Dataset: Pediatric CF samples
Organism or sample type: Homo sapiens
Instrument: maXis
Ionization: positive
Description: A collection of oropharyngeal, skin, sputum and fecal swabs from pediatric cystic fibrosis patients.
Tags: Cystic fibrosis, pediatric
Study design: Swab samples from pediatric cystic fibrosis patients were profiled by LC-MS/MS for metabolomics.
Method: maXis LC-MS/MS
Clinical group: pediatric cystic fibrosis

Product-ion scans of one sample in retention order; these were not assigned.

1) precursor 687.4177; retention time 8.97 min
133.084 : 3
135.113 : 3
173.135 : 4
175.131 : 7
193.157 : 3
235.132 : 5
297.276 : 4
335.216 : 4
337.104 : 7
338.269 : 3
345.245 : 3
365.133 : 3
391.204 : 2
393.223 : 3
526.444 : 4
627.458 : 2
685.464 : 41
687.417 : 100

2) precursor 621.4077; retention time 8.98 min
134.087 : 8
165.018 : 8
221.015 : 9
239.018 : 13
257.024 : 9
267.086 : 15
279.058 : 11
313.236 : 22
337.100 : 16
357.258 : 23
359.260 : 12
393.209 : 10
521.280 : 10
567.274 : 9
618.437 : 10
619.427 : 13
619.452 : 16
621.414 : 100

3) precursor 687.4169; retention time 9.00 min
93.070 : 2
115.075 : 4
117.090 : 4
279.153 : 2
327.221 : 4
335.214 : 4
337.094 : 2
337.273 : 8
351.061 : 2
364.282 : 3
371.210 : 2
373.245 : 2
391.241 : 2
409.261 : 4
508.433 : 3
545.348 : 2
685.460 : 44
687.418 : 100

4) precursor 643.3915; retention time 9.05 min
125.094 : 3
195.030 : 3
221.009 : 4
245.145 : 3
251.123 : 3
261.182 : 3
267.017 : 10
288.171 : 3
313.024 : 5
337.102 : 9
338.104 : 7
347.180 : 3
359.260 : 3
365.134 : 11
452.340 : 4
523.359 : 4
641.470 : 6
643.392 : 100

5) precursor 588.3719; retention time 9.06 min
149.065 : 4
165.019 : 15
190.999 : 21
209.008 : 50
210.010 : 4
221.121 : 4
227.019 : 8
237.001 : 100
238.003 : 12
255.012 : 73
256.016 : 6
271.013 : 5
305.245 : 8
311.076 : 18
312.086 : 4
585.374 : 4
585.425 : 4
586.435 : 8

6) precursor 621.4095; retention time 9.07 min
109.062 : 7
133.087 : 7
166.131 : 7
167.037 : 10
239.019 : 10
267.080 : 8
269.199 : 9
313.233 : 16
337.105 : 100
338.108 : 24
339.112 : 7
357.262 : 29
358.262 : 8
375.191 : 7
393.201 : 15
521.269 : 7
619.452 : 22
621.408 : 76

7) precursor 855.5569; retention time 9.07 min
99.082 : 7
184.071 : 12
199.139 : 8
233.171 : 8
243.208 : 7
283.261 : 25
365.133 : 13
391.235 : 8
423.271 : 7
455.350 : 10
505.352 : 11
545.334 : 9
781.553 : 7
799.585 : 8
852.609 : 10
852.662 : 10
853.546 : 18
855.559 : 100

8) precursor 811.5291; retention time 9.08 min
133.085 : 13
149.057 : 11
181.119 : 12
184.071 : 57
185.071 : 13
200.154 : 10
283.262 : 25
291.235 : 10
337.103 : 45
365.131 : 14
497.362 : 11
498.367 : 12
751.504 : 12
790.547 : 12
808.522 : 14
809.457 : 13
809.571 : 13
811.532 : 100

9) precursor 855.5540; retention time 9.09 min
104.111 : 6
152.115 : 8
177.105 : 6
181.121 : 6
267.191 : 5
283.263 : 13
321.237 : 6
386.239 : 6
415.318 : 6
467.081 : 8
483.370 : 6
493.351 : 5
503.346 : 6
834.574 : 11
852.614 : 6
853.538 : 17
853.713 : 6
855.555 : 100

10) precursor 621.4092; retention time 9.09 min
95.085 : 6
193.012 : 7
199.134 : 7
222.088 : 6
239.018 : 7
249.071 : 10
267.083 : 7
279.056 : 9
313.235 : 19
337.103 : 77
338.108 : 16
357.255 : 18
359.261 : 9
393.201 : 11
605.455 : 6
619.395 : 8
619.441 : 30
621.409 : 100

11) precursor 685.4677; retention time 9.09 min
149.060 : 10
219.174 : 9
227.134 : 12
233.177 : 10
251.122 : 9
280.234 : 10
283.262 : 9
335.217 : 12
337.104 : 20
337.276 : 20
349.058 : 10
351.255 : 9
373.236 : 13
481.349 : 13
482.351 : 8
491.364 : 9
683.485 : 18
685.465 : 100

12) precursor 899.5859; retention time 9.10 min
115.077 : 9
227.124 : 8
283.269 : 15
284.271 : 11
327.232 : 8
423.275 : 8
475.330 : 9
483.372 : 8
523.358 : 11
529.356 : 8
846.536 : 8
878.605 : 10
895.093 : 8
895.621 : 9
896.732 : 8
897.601 : 14
897.743 : 14
899.578 : 100

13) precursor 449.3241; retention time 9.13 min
93.075 : 9
117.075 : 9
125.079 : 7
131.087 : 7
133.103 : 12
135.075 : 6
147.114 : 7
149.132 : 11
195.102 : 6
195.131 : 7
201.134 : 6
215.184 : 7
239.179 : 8
241.200 : 6
254.199 : 7
261.176 : 7
447.294 : 9
449.321 : 100

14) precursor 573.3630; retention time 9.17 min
95.051 : 5
165.018 : 17
183.028 : 12
211.025 : 16
233.079 : 8
239.015 : 21
257.028 : 100
258.034 : 5
261.113 : 5
281.153 : 6
292.242 : 4
337.100 : 12
365.131 : 8
366.142 : 6
425.347 : 5
441.211 : 5
571.352 : 8
571.383 : 9

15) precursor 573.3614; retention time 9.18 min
119.088 : 8
165.018 : 19
171.028 : 35
183.028 : 25
201.161 : 7
211.021 : 34
227.089 : 9
236.997 : 5
239.022 : 19
243.012 : 5
257.029 : 100
257.091 : 5
259.034 : 8
261.104 : 8
337.099 : 7
352.097 : 7
365.137 : 18
366.136 : 5

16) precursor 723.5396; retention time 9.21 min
115.077 : 39
117.092 : 100
139.110 : 25
166.131 : 28
175.130 : 42
215.145 : 25
233.174 : 89
337.106 : 32
365.133 : 61
411.368 : 26
447.291 : 79
505.355 : 30
542.443 : 86
543.444 : 49
561.367 : 24
721.375 : 61
721.471 : 31
721.599 : 36

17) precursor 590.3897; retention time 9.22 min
183.034 : 12
190.999 : 17
199.134 : 26
209.007 : 100
210.011 : 10
211.018 : 15
227.019 : 19
237.001 : 45
239.015 : 14
251.231 : 12
255.014 : 77
257.030 : 82
265.066 : 22
333.168 : 12
481.202 : 23
519.241 : 12
531.359 : 10
537.270 : 47

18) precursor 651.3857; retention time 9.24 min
207.003 : 7
232.981 : 4
250.993 : 12
260.976 : 3
278.987 : 26
296.996 : 7
335.048 : 8
337.104 : 100
338.107 : 14
365.132 : 4
409.128 : 4
649.485 : 3

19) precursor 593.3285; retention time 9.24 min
118.105 : 10
139.110 : 16
139.149 : 9
183.027 : 10
199.133 : 37
211.021 : 11
239.023 : 19
257.001 : 10
257.027 : 35
275.198 : 10
303.085 : 10
335.184 : 13
371.277 : 11
421.352 : 10
537.261 : 16
539.287 : 12
591.415 : 28
593.326 : 100

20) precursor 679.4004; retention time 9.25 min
243.096 : 4
309.280 : 4
337.105 : 42
338.104 : 6
365.136 : 98
366.136 : 14
623.335 : 10
676.455 : 3
677.383 : 7
677.480 : 4
679.401 : 100

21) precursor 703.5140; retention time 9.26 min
117.091 : 29
184.072 : 99
215.160 : 19
233.173 : 28
291.222 : 18
337.113 : 22
339.289 : 16
365.138 : 69
522.447 : 25
540.459 : 100
541.466 : 42
542.444 : 54
563.376 : 30
679.468 : 17
687.484 : 32
700.435 : 16
701.434 : 59
701.503 : 37

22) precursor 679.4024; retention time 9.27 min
121.101 : 3
137.095 : 3
229.031 : 3
243.102 : 2
293.217 : 3
309.280 : 4
337.104 : 32
338.108 : 6
355.273 : 3
365.135 : 62
366.141 : 14
415.298 : 4
498.447 : 3
549.263 : 3
623.338 : 13
624.349 : 3
677.385 : 4
679.402 : 100

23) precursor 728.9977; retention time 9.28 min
117.092 : 13
184.075 : 10
186.123 : 14
233.174 : 18
389.258 : 15
447.298 : 21
487.318 : 14
505.339 : 22
553.432 : 12
563.380 : 12
621.416 : 16
679.464 : 17
725.454 : 11
725.483 : 12
726.506 : 13
726.551 : 14
727.460 : 16
728.995 : 100

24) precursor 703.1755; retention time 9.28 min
157.124 : 20
175.134 : 31
184.073 : 100
195.120 : 25
233.175 : 32
337.270 : 26
339.291 : 31
364.255 : 14
365.134 : 39
377.326 : 25
425.148 : 15
540.459 : 90
541.466 : 17
542.437 : 23
687.481 : 25
699.433 : 15
701.440 : 59
701.517 : 20

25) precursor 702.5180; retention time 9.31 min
117.089 : 21
175.132 : 25
184.072 : 78
233.172 : 32
244.159 : 14
265.248 : 15
337.104 : 15
337.271 : 12
339.286 : 29
447.310 : 11
522.447 : 11
540.459 : 100
541.466 : 16
542.439 : 17
561.366 : 15
687.480 : 20
699.504 : 12
702.511 : 30

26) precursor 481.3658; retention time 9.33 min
107.088 : 5
113.071 : 9
119.087 : 10
135.082 : 9
161.128 : 6
189.089 : 6
192.149 : 8
224.137 : 6
253.099 : 6
333.305 : 5
353.303 : 9
381.354 : 7
409.340 : 6
462.379 : 5
478.391 : 6
481.361 : 100

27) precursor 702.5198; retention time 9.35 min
175.135 : 18
177.119 : 13
184.073 : 59
195.149 : 15
233.170 : 24
291.211 : 14
337.277 : 24
339.292 : 29
364.256 : 19
522.445 : 17
540.464 : 100
541.461 : 26
542.460 : 26
563.366 : 16
687.478 : 19
699.449 : 16
700.460 : 19
702.514 : 62

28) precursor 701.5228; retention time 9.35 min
99.080 : 10
117.091 : 26
133.083 : 17
175.135 : 17
184.072 : 49
195.123 : 11
227.128 : 16
233.172 : 15
267.157 : 10
379.238 : 11
401.230 : 10
540.458 : 100
541.467 : 20
542.465 : 14
621.417 : 12
687.478 : 13
699.453 : 25
701.531 : 11

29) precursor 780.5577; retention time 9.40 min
123.042 : 10
133.086 : 16
184.072 : 83
215.127 : 9
240.890 : 8
253.153 : 9
261.221 : 11
297.280 : 9
309.278 : 27
338.103 : 13
468.306 : 9
589.518 : 8
599.490 : 9
621.413 : 15
723.487 : 8
777.399 : 11
778.594 : 10
780.558 : 100

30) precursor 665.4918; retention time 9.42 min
79.053 : 9
108.091 : 8
134.088 : 8
143.105 : 32
167.140 : 8
193.085 : 8
213.110 : 9
237.177 : 10
277.210 : 14
325.202 : 20
353.257 : 10
407.255 : 9
464.328 : 8
528.344 : 9
592.301 : 9
663.357 : 18
663.456 : 20
665.496 : 100

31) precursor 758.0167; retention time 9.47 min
117.092 : 24
175.132 : 36
184.073 : 100
233.175 : 36
441.379 : 18
505.336 : 19
560.505 : 58
563.382 : 31
576.504 : 23
621.416 : 32
722.552 : 42
723.544 : 18
737.510 : 17
754.563 : 21
755.037 : 23
755.429 : 19
755.550 : 58
758.018 : 79

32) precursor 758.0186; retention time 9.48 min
117.092 : 29
175.131 : 24
184.073 : 100
186.122 : 23
244.166 : 15
260.240 : 17
273.189 : 26
291.211 : 23
389.253 : 19
447.294 : 30
505.333 : 26
542.490 : 15
560.501 : 41
679.460 : 25
722.558 : 31
723.552 : 14
755.542 : 32
758.018 : 62

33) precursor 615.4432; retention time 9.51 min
95.048 : 9
131.091 : 9
149.121 : 10
223.093 : 8
261.109 : 11
280.057 : 10
312.297 : 13
317.182 : 11
387.288 : 8
397.377 : 11
455.382 : 10
457.335 : 8
459.229 : 8
582.466 : 8
599.460 : 10
613.397 : 13
613.460 : 11
615.449 : 100

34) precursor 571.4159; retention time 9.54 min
129.017 : 9
153.088 : 8
160.140 : 7
163.115 : 10
183.214 : 6
193.124 : 7
217.105 : 8
305.228 : 11
307.213 : 7
312.293 : 13
315.287 : 7
348.186 : 7
408.335 : 7
553.424 : 7
557.463 : 11
569.396 : 13
569.441 : 11
571.417 : 100

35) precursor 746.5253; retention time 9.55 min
149.057 : 19
175.131 : 56
204.144 : 20
214.030 : 21
233.179 : 25
337.111 : 29
365.135 : 100
366.141 : 22
369.228 : 18
383.334 : 19
394.289 : 18
469.238 : 20
629.448 : 19
679.466 : 25
743.510 : 25
743.568 : 26
743.619 : 18
744.510 : 35

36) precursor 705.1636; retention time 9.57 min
184.077 : 11
233.177 : 11
295.009 : 59
296.012 : 13
313.017 : 100
314.024 : 17
365.136 : 33
369.081 : 98
370.084 : 22
425.142 : 59
426.143 : 19
481.207 : 38
482.207 : 15
555.281 : 15
701.471 : 11
702.451 : 12
703.511 : 12
703.548 : 12

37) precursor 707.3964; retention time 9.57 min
184.070 : 2
295.006 : 4
296.012 : 2
297.010 : 2
361.167 : 2
365.133 : 10
366.138 : 4
505.276 : 2
505.324 : 2
521.192 : 2
577.258 : 6
578.259 : 2
595.280 : 3
651.333 : 20
652.341 : 3
705.373 : 2
705.495 : 2
707.395 : 100

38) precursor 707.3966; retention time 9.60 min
287.031 : 9
295.007 : 5
305.044 : 6
311.293 : 5
333.036 : 5
334.034 : 6
365.135 : 42
366.132 : 7
389.225 : 5
495.396 : 6
539.273 : 12
540.293 : 7
583.373 : 5
651.341 : 16
705.382 : 17
705.451 : 8
705.492 : 5
707.395 : 100

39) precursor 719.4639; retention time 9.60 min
212.093 : 8
227.129 : 11
265.001 : 9
267.160 : 8
311.008 : 10
311.075 : 15
321.056 : 12
329.013 : 12
337.104 : 21
349.130 : 8
423.204 : 12
437.218 : 12
531.358 : 13
667.317 : 9
701.494 : 9
717.486 : 17
717.556 : 11
719.470 : 100

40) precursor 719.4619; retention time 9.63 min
133.085 : 14
184.078 : 16
228.129 : 12
283.005 : 18
293.064 : 14
321.064 : 19
333.034 : 34
337.102 : 32
367.150 : 16
389.107 : 19
417.246 : 11
445.158 : 14
526.289 : 12
577.518 : 13
667.323 : 20
717.457 : 17
717.492 : 15
719.469 : 100

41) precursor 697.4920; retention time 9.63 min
117.087 : 10
175.135 : 5
227.131 : 12
233.172 : 9
311.020 : 5
385.228 : 6
397.221 : 6
507.375 : 5
521.270 : 14
531.345 : 5
593.332 : 13
594.332 : 5
596.344 : 5
621.322 : 8
693.456 : 7
694.515 : 7
695.399 : 100
695.552 : 11

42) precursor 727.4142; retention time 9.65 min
295.004 : 13
313.017 : 10
314.029 : 6
333.185 : 6
337.102 : 7
339.333 : 9
369.084 : 10
401.231 : 9
597.260 : 8
671.345 : 6
723.386 : 12
723.489 : 10
724.403 : 27
724.479 : 9
725.402 : 15
725.492 : 7
725.543 : 19
727.413 : 100

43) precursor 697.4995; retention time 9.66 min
117.089 : 19
157.120 : 15
175.135 : 38
186.122 : 12
227.122 : 18
313.017 : 15
337.100 : 14
369.078 : 21
399.237 : 35
407.302 : 11
425.141 : 10
489.357 : 12
491.371 : 29
507.374 : 21
661.460 : 28
662.621 : 11
694.510 : 13
695.395 : 100

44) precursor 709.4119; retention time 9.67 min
298.026 : 1
316.033 : 1
337.104 : 2
365.135 : 3
366.138 : 2
523.219 : 2
577.262 : 2
578.265 : 1
579.281 : 4
580.283 : 2
605.335 : 2
651.332 : 7
652.338 : 2
653.348 : 9
654.352 : 4
707.397 : 41
707.468 : 3
709.412 : 100

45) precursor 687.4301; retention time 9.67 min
93.070 : 11
125.097 : 8
208.033 : 9
225.039 : 12
249.001 : 14
251.015 : 14
267.006 : 10
295.008 : 18
297.023 : 100
301.023 : 13
313.011 : 11
315.031 : 42
316.038 : 11
333.174 : 9
371.097 : 11
427.158 : 8
685.431 : 8
687.423 : 23

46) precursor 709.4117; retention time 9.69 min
297.023 : 2
298.028 : 2
316.036 : 1
337.103 : 2
365.131 : 4
371.099 : 1
577.258 : 2
579.276 : 4
580.278 : 2
633.328 : 1
651.336 : 5
652.340 : 1
653.349 : 10
654.356 : 3
706.481 : 2
707.397 : 34
707.486 : 1
709.410 : 100

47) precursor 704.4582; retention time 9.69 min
225.042 : 9
249.001 : 9
251.017 : 10
267.013 : 9
269.026 : 6
295.008 : 17
297.023 : 100
298.027 : 11
313.017 : 13
315.033 : 100
316.039 : 10
333.043 : 10
365.136 : 12
371.095 : 23
427.159 : 20
651.338 : 9
701.456 : 12
702.458 : 7

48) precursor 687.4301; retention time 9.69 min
189.112 : 9
223.027 : 10
225.037 : 43
227.126 : 9
249.001 : 10
251.018 : 11
269.028 : 25
283.005 : 10
297.022 : 100
298.030 : 13
313.020 : 8
315.034 : 85
316.036 : 16
333.044 : 12
339.284 : 8
371.095 : 17
685.495 : 16
687.431 : 8

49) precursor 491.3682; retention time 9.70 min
86.031 : 9
111.079 : 8
121.096 : 10
125.061 : 8
139.119 : 10
143.104 : 12
145.102 : 18
147.114 : 8
161.098 : 8
161.142 : 8
189.093 : 8
217.120 : 8
235.129 : 100
236.136 : 17
277.049 : 8
305.125 : 11
361.193 : 23
491.366 : 24

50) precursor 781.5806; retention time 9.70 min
115.076 : 38
117.090 : 89
175.131 : 100
184.072 : 24
186.124 : 23
233.175 : 49
291.216 : 52
349.260 : 25
367.267 : 20
393.294 : 78
407.297 : 37
413.261 : 33
447.291 : 19
483.344 : 21
563.369 : 23
621.424 : 19
679.459 : 24
779.450 : 45

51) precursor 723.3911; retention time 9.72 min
135.078 : 2
184.075 : 1
287.028 : 1
312.004 : 1
324.150 : 2
333.030 : 3
337.104 : 25
413.264 : 10
424.207 : 2
555.207 : 3
611.270 : 8
612.266 : 1
667.329 : 13
668.330 : 4
669.329 : 2
721.410 : 5
721.499 : 2
723.391 : 100

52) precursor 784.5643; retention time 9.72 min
117.090 : 18
175.132 : 10
184.071 : 10
233.174 : 13
244.166 : 6
262.196 : 6
291.217 : 8
389.249 : 9
393.295 : 100
394.298 : 22
413.264 : 48
414.266 : 11
447.290 : 7
505.330 : 8
563.375 : 8
621.420 : 5
679.455 : 7
782.572 : 7

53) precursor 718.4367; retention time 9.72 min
237.001 : 18
239.090 : 36
240.100 : 15
264.993 : 15
267.085 : 14
293.065 : 14
295.154 : 26
311.074 : 19
323.147 : 37
324.153 : 14
325.194 : 22
339.067 : 14
367.139 : 49
423.200 : 100
424.213 : 18
497.273 : 21
525.268 : 21
715.490 : 14

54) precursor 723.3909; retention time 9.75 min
149.062 : 6
200.034 : 4
333.027 : 5
337.105 : 48
338.102 : 8
397.382 : 5
413.265 : 22
414.267 : 7
423.232 : 4
465.332 : 5
611.294 : 6
621.320 : 7
667.321 : 14
668.330 : 7
720.484 : 5
721.410 : 14
721.527 : 10
723.393 : 100

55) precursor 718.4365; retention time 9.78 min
237.001 : 15
239.090 : 37
267.086 : 20
293.067 : 10
295.150 : 11
311.079 : 34
323.150 : 22
324.145 : 13
367.139 : 26
395.205 : 14
397.220 : 10
423.198 : 100
424.201 : 29
497.278 : 25
498.277 : 10
525.268 : 11
715.471 : 12
716.534 : 15

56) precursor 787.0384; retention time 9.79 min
115.073 : 23
117.092 : 23
157.102 : 26
175.132 : 23
186.127 : 32
215.144 : 21
233.175 : 22
244.164 : 20
302.207 : 19
389.246 : 22
447.290 : 34
505.332 : 25
563.379 : 31
621.422 : 28
679.458 : 22
784.061 : 28
784.561 : 52
787.043 : 100

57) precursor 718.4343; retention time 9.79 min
159.113 : 19
184.076 : 16
283.256 : 19
293.069 : 49
295.152 : 24
311.073 : 19
323.147 : 31
339.061 : 19
349.131 : 16
350.136 : 16
367.136 : 43
398.227 : 21
423.200 : 100
424.206 : 17
497.269 : 35
525.264 : 20
716.494 : 23
716.525 : 22

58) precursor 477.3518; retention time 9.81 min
81.070 : 7
91.055 : 6
95.086 : 9
109.101 : 13
143.118 : 9
151.137 : 6
155.105 : 7
161.135 : 7
163.149 : 7
177.159 : 9
203.179 : 10
213.160 : 10
291.115 : 14
301.244 : 6
347.187 : 9
358.315 : 7
455.342 : 8
477.353 : 100

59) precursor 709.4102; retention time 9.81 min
95.087 : 4
166.029 : 4
259.207 : 3
297.022 : 6
315.033 : 5
337.106 : 8
365.133 : 30
366.138 : 5
400.280 : 3
599.428 : 3
653.355 : 7
654.343 : 6
706.137 : 5
706.487 : 10
706.818 : 8
707.398 : 11
707.502 : 11
709.412 : 100

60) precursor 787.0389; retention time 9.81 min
117.090 : 23
175.132 : 25
184.071 : 22
186.123 : 21
233.173 : 27
234.179 : 15
291.220 : 15
313.192 : 15
389.246 : 30
447.294 : 34
505.328 : 22
563.375 : 26
621.421 : 17
622.415 : 15
679.454 : 16
784.557 : 24
785.530 : 32
787.040 : 100

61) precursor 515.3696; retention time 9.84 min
80.946 : 9
95.084 : 17
97.062 : 9
99.033 : 9
109.110 : 9
125.054 : 10
139.075 : 19
151.073 : 18
159.078 : 10
177.083 : 10
189.163 : 11
233.113 : 66
234.120 : 11
235.133 : 18
253.294 : 10
261.144 : 100
513.410 : 10
515.369 : 19

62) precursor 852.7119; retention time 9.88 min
116.073 : 4
127.150 : 5
133.097 : 8
175.133 : 5
177.115 : 7
179.136 : 4
183.211 : 5
241.205 : 4
277.214 : 5
283.263 : 100
284.268 : 23
309.239 : 4
327.290 : 6
489.364 : 6
508.369 : 4
848.621 : 5
849.709 : 4
852.714 : 18

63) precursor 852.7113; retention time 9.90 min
89.061 : 10
111.115 : 5
153.090 : 6
209.126 : 5
227.126 : 6
277.219 : 5
283.262 : 100
284.268 : 17
343.231 : 5
365.142 : 4
399.248 : 5
409.003 : 6
503.329 : 5
507.401 : 5
558.357 : 5
837.548 : 5
849.571 : 9
852.719 : 28

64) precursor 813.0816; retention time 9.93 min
117.091 : 70
157.120 : 47
175.131 : 78
215.153 : 34
233.173 : 100
291.212 : 40
349.256 : 31
367.267 : 32
389.246 : 32
409.073 : 52
448.294 : 35
505.336 : 57
621.408 : 34
809.554 : 33
809.689 : 79
810.602 : 73
811.578 : 63
813.081 : 38

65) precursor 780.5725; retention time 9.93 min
115.074 : 83
117.090 : 95
157.125 : 32
159.137 : 36
175.132 : 97
233.176 : 100
277.219 : 41
291.216 : 38
337.105 : 95
447.287 : 35
465.375 : 35
505.318 : 35
561.367 : 48
563.396 : 33
679.445 : 37
777.574 : 54
778.559 : 47
778.624 : 67

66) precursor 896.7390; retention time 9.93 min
79.055 : 9
133.087 : 20
151.109 : 8
191.115 : 9
271.276 : 9
283.263 : 100
284.263 : 32
300.733 : 8
305.867 : 8
315.289 : 12
437.034 : 10
513.346 : 9
538.468 : 8
545.394 : 12
827.601 : 9
893.568 : 16
893.662 : 12
896.743 : 27

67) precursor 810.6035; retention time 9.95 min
117.093 : 35
157.122 : 23
159.136 : 18
175.133 : 25
186.123 : 18
233.172 : 62
234.177 : 20
283.262 : 85
291.217 : 25
389.257 : 18
447.289 : 16
505.336 : 27
563.376 : 17
621.427 : 20
679.461 : 21
807.576 : 15
808.593 : 16
808.692 : 100

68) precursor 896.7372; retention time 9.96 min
117.089 : 9
149.132 : 7
283.263 : 100
284.266 : 19
291.205 : 7
315.286 : 7
316.307 : 7
359.236 : 7
465.327 : 6
483.383 : 7
489.350 : 6
497.384 : 8
637.420 : 6
816.050 : 6
893.654 : 9
893.720 : 13
894.666 : 13
896.730 : 19

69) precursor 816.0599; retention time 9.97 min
99.081 : 18
117.090 : 19
157.121 : 17
175.133 : 32
186.125 : 20
244.165 : 19
291.214 : 18
389.253 : 26
445.277 : 12
447.295 : 31
505.333 : 22
621.422 : 23
679.459 : 21
813.079 : 20
813.584 : 32
813.637 : 29
814.085 : 13
816.060 : 100

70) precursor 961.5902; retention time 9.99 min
113.133 : 10
193.127 : 10
211.136 : 9
217.162 : 9
315.141 : 9
335.253 : 24
353.215 : 12
357.228 : 12
449.070 : 12
485.392 : 10
505.406 : 10
639.479 : 9
652.476 : 11
670.541 : 9
958.705 : 21
959.696 : 24
959.754 : 9
961.592 : 100

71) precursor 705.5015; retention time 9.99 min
115.075 : 15
157.123 : 21
175.133 : 33
223.064 : 20
233.174 : 37
291.206 : 19
355.073 : 21
365.138 : 100
371.101 : 24
372.107 : 22
389.246 : 17
409.274 : 16
438.286 : 21
447.286 : 32
563.366 : 14
621.406 : 14
679.463 : 31
703.477 : 62

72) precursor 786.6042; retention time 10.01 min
184.072 : 100
233.118 : 12
259.236 : 8
260.243 : 9
309.276 : 31
328.320 : 10
337.103 : 18
365.133 : 14
395.261 : 8
425.385 : 9
447.299 : 9
563.383 : 11
603.542 : 11
740.522 : 10
782.566 : 8
783.595 : 33
783.883 : 11
784.598 : 28

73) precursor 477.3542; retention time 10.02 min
85.099 : 8
93.069 : 10
95.085 : 7
106.071 : 9
109.102 : 16
121.101 : 14
129.116 : 7
145.097 : 8
153.089 : 8
175.112 : 9
187.142 : 7
191.149 : 7
219.102 : 16
255.207 : 9
474.331 : 7
475.282 : 10
475.316 : 9
477.357 : 100

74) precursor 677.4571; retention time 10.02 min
109.099 : 4
133.084 : 4
255.216 : 5
283.263 : 5
309.273 : 5
337.105 : 42
338.098 : 5
365.135 : 100
366.139 : 15
399.239 : 5
421.217 : 5
489.345 : 5
525.850 : 4
639.467 : 5
673.483 : 4
674.484 : 8
675.482 : 20
677.462 : 51
